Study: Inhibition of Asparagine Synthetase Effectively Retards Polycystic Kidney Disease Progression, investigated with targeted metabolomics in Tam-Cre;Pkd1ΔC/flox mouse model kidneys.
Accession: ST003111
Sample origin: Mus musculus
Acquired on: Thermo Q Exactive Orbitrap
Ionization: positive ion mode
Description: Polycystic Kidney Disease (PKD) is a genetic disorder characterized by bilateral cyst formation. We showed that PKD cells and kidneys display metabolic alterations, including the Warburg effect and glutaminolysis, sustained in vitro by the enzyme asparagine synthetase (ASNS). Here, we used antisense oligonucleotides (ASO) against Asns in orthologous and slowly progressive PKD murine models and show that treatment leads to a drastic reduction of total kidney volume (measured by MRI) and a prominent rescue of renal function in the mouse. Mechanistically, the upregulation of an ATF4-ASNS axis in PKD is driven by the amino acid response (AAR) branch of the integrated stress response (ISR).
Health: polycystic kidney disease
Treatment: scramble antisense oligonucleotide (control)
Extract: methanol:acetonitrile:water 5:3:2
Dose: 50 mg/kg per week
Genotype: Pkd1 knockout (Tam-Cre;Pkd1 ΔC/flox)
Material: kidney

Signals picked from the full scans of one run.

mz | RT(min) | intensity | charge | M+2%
96.011 | 4.13 | 5.6e4 | - | -
82.022 | 4.14 | 5.2e4 | - | -
186.956 | 4.14 | 1.5e6 | - | -
110.519 | 4.14 | 5.8e5 | - | -
143.959 | 4.14 | 1.4e5 | - | -
197.992 | 4.14 | 1.1e5 | - | -
294.863 | 4.14 | 9.9e4 | - | -
85.076 | 4.14 | 8.0e4 | - | -
102.553 | 4.14 | 6.2e4 | - | -
144.102 | 4.14 | 5.2e4 | - | -
276.897 | 4.15 | 3.0e5 | - | -
89.003 | 4.15 | 5.5e4 | - | -
201.008 | 4.15 | 6.8e4 | - | -
119.516 | 4.15 | 5.4e4 | - | -
77.999 | 4.15 | 1.1e6 | - | -
91.505 | 4.15 | 3.6e5 | - | -
329.919 | 4.15 | 5.4e4 | - | -
191.001 | 4.16 | 7.3e4 | - | -
171.993 | 4.16 | 1.3e6 | 1 | -
176.972 | 4.16 | 9.1e5 | - | -
304.892 | 4.16 | 3.8e5 | - | -
119.528 | 4.16 | 1.6e5 | - | -
184.986 | 4.17 | 9.9e5 | - | -
107.020 | 4.17 | 2.4e5 | - | -
178.991 | 4.17 | 2.1e5 | - | -
117.028 | 4.17 | 1.5e5 | - | -
169.998 | 4.17 | 9.4e4 | - | -
120.026 | 4.17 | 6.1e4 | - | -
120.526 | 4.17 | 6.1e4 | - | -
302.896 | 4.17 | 5.7e4 | - | -
154.994 | 4.18 | 7.4e4 | - | -
370.355 | 4.18 | 5.9e4 | - | -
82.022 | 4.18 | 5.7e4 | - | -
109.524 | 4.19 | 1.8e5 | - | -
91.009 | 4.19 | 6.4e4 | - | -
321.987 | 4.19 | 5.7e4 | - | -
77.999 | 4.19 | 1.0e6 | - | -
190.993 | 4.19 | 9.4e4 | - | -
130.966 | 4.20 | 5.5e5 | - | -
72.937 | 4.20 | 6.2e4 | - | -
125.536 | 4.20 | 1.1e5 | - | -
199.975 | 4.21 | 7.6e4 | - | -
118.528 | 4.21 | 1.5e6 | - | -
90.507 | 4.21 | 7.0e5 | - | -
186.993 | 4.21 | 1.6e5 | - | -
98.016 | 4.22 | 1.3e5 | - | -
110.023 | 4.22 | 1.8e5 | - | -
162.998 | 4.22 | 1.3e5 | - | -
119.517 | 4.23 | 5.5e4 | - | -
247.468 | 4.23 | 5.9e4 | - | -
170.488 | 4.23 | 5.5e4 | - | -
69.994 | 4.24 | 7.1e4 | - | -
170.985 | 4.24 | 6.8e4 | - | -
68.993 | 4.24 | 5.7e5 | - | -
176.972 | 4.24 | 8.5e5 | 1 | -
181.996 | 4.24 | 8.2e4 | - | -
112.020 | 4.25 | 5.4e4 | - | -
111.522 | 4.25 | 4.0e5 | - | -
113.029 | 4.25 | 9.3e4 | - | -
119.029 | 4.26 | 1.2e5 | - | -
110.523 | 4.26 | 5.7e4 | - | -
171.993 | 4.26 | 1.0e6 | - | -
115.964 | 4.27 | 4.2e5 | - | -
117.028 | 4.27 | 6.1e4 | - | -
181.996 | 4.28 | 8.9e4 | - | -
118.528 | 4.28 | 1.1e6 | - | -
77.999 | 4.28 | 7.0e5 | - | -
90.526 | 4.28 | 1.3e6 | - | -
156.991 | 4.28 | 3.2e5 | - | -
94.547 | 4.28 | 5.3e4 | - | -
100.510 | 4.29 | 7.2e5 | - | -
99.515 | 4.29 | 7.8e4 | - | -
249.957 | 4.29 | 5.4e4 | - | -
113.029 | 4.29 | 7.6e4 | - | -
107.020 | 4.30 | 1.4e5 | - | -
172.996 | 4.30 | 7.0e4 | - | -
119.029 | 4.31 | 9.2e4 | - | -
112.520 | 4.31 | 1.3e5 | - | -
113.029 | 4.32 | 7.2e4 | - | -
90.526 | 4.33 | 1.2e6 | - | -
68.993 | 4.33 | 4.6e5 | - | -
117.028 | 4.33 | 5.4e4 | - | -
158.003 | 4.35 | 6.5e5 | - | -
115.964 | 4.35 | 3.5e5 | - | -
116.962 | 4.35 | 6.8e4 | - | -
115.964 | 4.37 | 3.3e5 | - | -
102.034 | 4.38 | 6.1e5 | - | -
68.993 | 4.38 | 3.1e5 | - | -
98.016 | 4.38 | 5.7e4 | - | -
119.029 | 4.39 | 9.5e4 | - | -
112.520 | 4.40 | 9.6e4 | - | -
113.029 | 4.40 | 5.1e4 | - | -
170.469 | 4.40 | 6.3e4 | - | -
119.029 | 4.42 | 7.0e4 | - | -
98.016 | 4.42 | 5.7e4 | - | -
107.020 | 4.42 | 1.0e5 | - | -
112.520 | 4.42 | 8.6e4 | - | -
85.076 | 4.42 | 6.3e4 | - | -
170.985 | 4.43 | 5.9e4 | - | -
68.993 | 4.45 | 2.5e5 | - | -
119.029 | 4.45 | 8.8e4 | - | -
101.012 | 4.51 | 5.6e4 | - | -
119.029 | 4.61 | 5.3e4 | - | -
99.512 | 4.70 | 1.6e6 | - | -
99.014 | 4.72 | 5.0e5 | - | -
110.020 | 4.74 | 1.6e6 | - | -
99.014 | 4.79 | 4.9e5 | - | -
99.014 | 4.82 | 4.5e5 | - | -
110.020 | 4.85 | 1.3e6 | - | -
110.522 | 4.85 | 1.3e5 | - | -
99.014 | 4.95 | 4.3e5 | - | -
